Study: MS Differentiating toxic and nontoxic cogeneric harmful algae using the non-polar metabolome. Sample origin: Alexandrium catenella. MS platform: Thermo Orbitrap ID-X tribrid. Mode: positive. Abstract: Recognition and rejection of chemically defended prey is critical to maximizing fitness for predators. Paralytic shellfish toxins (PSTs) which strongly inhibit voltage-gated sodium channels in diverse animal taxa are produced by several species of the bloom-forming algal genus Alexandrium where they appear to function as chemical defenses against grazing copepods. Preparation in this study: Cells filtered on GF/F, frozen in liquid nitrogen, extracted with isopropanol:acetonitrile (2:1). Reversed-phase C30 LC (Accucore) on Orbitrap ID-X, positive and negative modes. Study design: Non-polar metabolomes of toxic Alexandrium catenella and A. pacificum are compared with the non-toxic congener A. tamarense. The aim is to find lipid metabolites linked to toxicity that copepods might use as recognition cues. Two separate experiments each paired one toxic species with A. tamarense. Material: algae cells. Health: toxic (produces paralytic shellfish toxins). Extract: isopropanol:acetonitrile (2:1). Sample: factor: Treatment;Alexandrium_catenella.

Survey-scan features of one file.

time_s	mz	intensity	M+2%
146	628.195	3.1e6	24
146	918.609	2.7e6	19
146	625.425	2.6e6	14
146	908.661	2.5e6	19
146	582.458	1.4e6	-
146	347.316	1.3e6	-
146	565.404	1.2e6	-
146	364.342	1.2e6	-
146	338.342	1.1e6	-
146	228.196	8.8e5	-
146	686.541	8.2e5	-
146	812.589	6.1e5	-
146	369.298	5.8e5	-
146	643.397	5.5e5	-
146	915.575	5.2e5	-
146	861.543	4.8e5	-
146	862.547	4.7e5	-
146	717.545	4.5e5	-
146	702.552	4.4e5	-
147	538.431	1.1e6	-
147	1275.820	5.8e5	38
147	1016.695	5.6e5	-
147	879.554	5.6e5	39
147	740.552	5.1e5	-
147	430.353	4.5e5	-
147	656.226	3.6e5	-
148	642.515	1.5e6	-
148	1002.680	1.3e6	29
148	903.617	6.4e5	-
148	392.373	4.9e5	-
148	915.595	4.7e5	-
148	818.578	3.6e6	15
148	778.525	3.2e6	17
148	802.583	2.7e6	14
148	696.526	9.3e5	-
148	494.405	8.6e5	-
148	800.567	7.0e5	-
148	303.289	3.8e5	-
149	598.489	1.8e6	-
149	926.636	6.1e5	-
149	798.479	3.9e5	-
149	866.578	3.7e5	-
149	684.526	3.6e5	-
149	906.645	1.5e6	-
149	878.614	1.3e6	-
149	902.395	8.6e5	19
149	930.426	6.4e5	24
149	664.478	6.2e5	30
149	972.473	5.3e5	-
149	688.494	5.0e5	-
150	904.593	3.7e6	-
150	554.463	1.9e6	-
150	883.570	1.6e6	-
150	700.478	3.5e5	-
150	450.379	3.5e5	-
150	846.609	3.8e6	14
150	429.405	7.0e5	-
150	764.487	5.5e5	40
150	566.463	5.2e5	-
150	770.557	4.9e5	-
150	640.500	4.7e5	-
151	788.567	4.0e6	-
151	652.499	1.1e6	9
151	487.447	4.7e5	-
151	431.384	3.5e6	-
151	868.570	2.6e6	19
151	510.436	2.0e6	-
151	473.431	1.1e6	-
151	728.510	5.1e5	-
151	756.541	4.6e5	-
151	871.571	4.4e5	-
151	471.452	4.2e5	-
151	244.191	3.7e5	-
152	780.541	5.8e5	-
152	742.583	4.4e5	-
152	596.473	4.3e5	-
152	466.410	1.8e6	-
152	852.620	1.1e6	-
152	814.568	4.3e5	-
152	716.510	3.7e5	-
152	666.515	3.6e5	-
153	386.327	4.6e5	-
154	312.326	1.8e6	-
154	608.473	7.9e5	-
154	522.436	6.0e5	-
154	714.446	4.2e5	-
154	494.442	4.0e5	-
154	520.520	3.6e5	-
154	450.415	3.6e5	-
154	819.523	6.9e5	16
154	628.473	4.2e5	-
155	838.640	1.1e6	13
155	926.636	1.1e6	20
155	422.384	1.0e6	-
155	830.578	8.3e5	-
155	802.477	5.7e5	-
155	427.339	4.0e5	-
155	914.592	3.7e5	-
155	405.357	3.6e5	-
155	728.567	3.5e6	10
155	905.597	2.4e6	-
155	889.602	1.8e6	-
155	950.564	1.4e6	-
155	848.588	1.2e6	-
155	850.604	6.0e5	-
155	1016.631	4.9e5	-
155	919.546	4.7e5	32
155	896.555	4.6e5	-
155	973.552	4.4e5	-
155	605.420	4.2e5	-
155	1030.646	4.0e5	-
156	1875.071	3.6e6	77
156	974.583	3.4e6	-
156	830.563	1.7e6	-
156	813.536	9.1e5	-
156	1880.026	8.9e5	92
156	835.518	7.0e5	-
156	807.523	3.8e5	-
156	990.643	3.6e5	-
156	766.526	2.5e6	13
156	546.437	7.7e5	-
156	378.358	7.6e5	-
156	846.573	4.5e5	-
156	762.552	3.7e5	-
157	972.549	6.0e5	-
157	756.562	5.0e5	-
157	361.331	4.4e5	-
157	564.447	3.9e5	-
157	478.410	9.6e5	-
157	492.405	7.8e5	-
157	856.578	7.0e5	-
157	386.410	6.5e5	-
157	806.557	4.9e5	-
157	1019.495	4.4e5	-
157	871.589	4.3e5	-
158	843.558	2.0e6	15
158	455.334	1.2e6	-
158	478.389	1.2e6	-
158	437.345	7.9e5	-
158	385.390	7.5e5	-
158	643.436	7.3e5	-
158	414.270	6.4e5	-
158	704.510	6.0e5	-
158	848.513	5.9e5	-
158	414.442	5.7e5	-
158	806.534	5.6e5	-
158	342.350	4.7e5	-
158	654.515	4.6e5	-
158	786.594	4.6e5	-
158	450.379	4.3e5	-
159	826.604	3.5e6	15
159	363.335	2.1e6	-
159	284.295	1.1e6	-
159	703.680	9.5e5	-
159	702.214	8.9e5	-
159	753.612	8.5e5	-
159	625.425	7.3e5	-
159	936.569	7.2e5	-
159	343.263	4.5e5	-
159	1884.057	6.6e5	-
159	822.528	5.2e5	40
160	607.436	9.7e5	-
160	970.698	6.3e5	-
160	860.625	5.4e5	-
160	742.568	5.0e5	53
160	173.448	4.7e5	-
160	605.478	4.2e5	-
160	1879.603	3.6e5	-
160	846.609	3.4e6	20
160	888.599	2.9e6	-
160	726.552	2.9e6	14
160	728.510	2.4e6	12
160	868.570	8.5e5	-
160	878.672	8.3e5	-
160	974.564	7.6e5	18
160	733.465	7.3e5	-
160	1880.608	6.8e5	-
160	756.541	5.8e5	-
160	1803.071	5.7e5	-
160	890.605	5.4e5	-
160	910.641	4.2e5	-
160	769.489	3.5e5	-
160	502.410	3.5e5	-
161	976.599	3.1e6	25
161	1709.011	1.3e6	58
161	1802.570	8.3e5	32
161	1018.646	8.3e5	-
161	1032.662	5.6e5	-
161	333.242	4.3e5	-
161	800.603	4.3e5	-
161	875.584	4.0e5	-
161	806.509	3.8e5	-
161	368.425	3.1e6	-
161	798.588	9.4e5	-
161	862.641	8.3e5	-
161	902.509	7.3e5	16
161	708.484	6.8e5	-
161	698.541	5.6e5	-
161	718.547	5.3e5	-
162	628.478	2.8e6	6
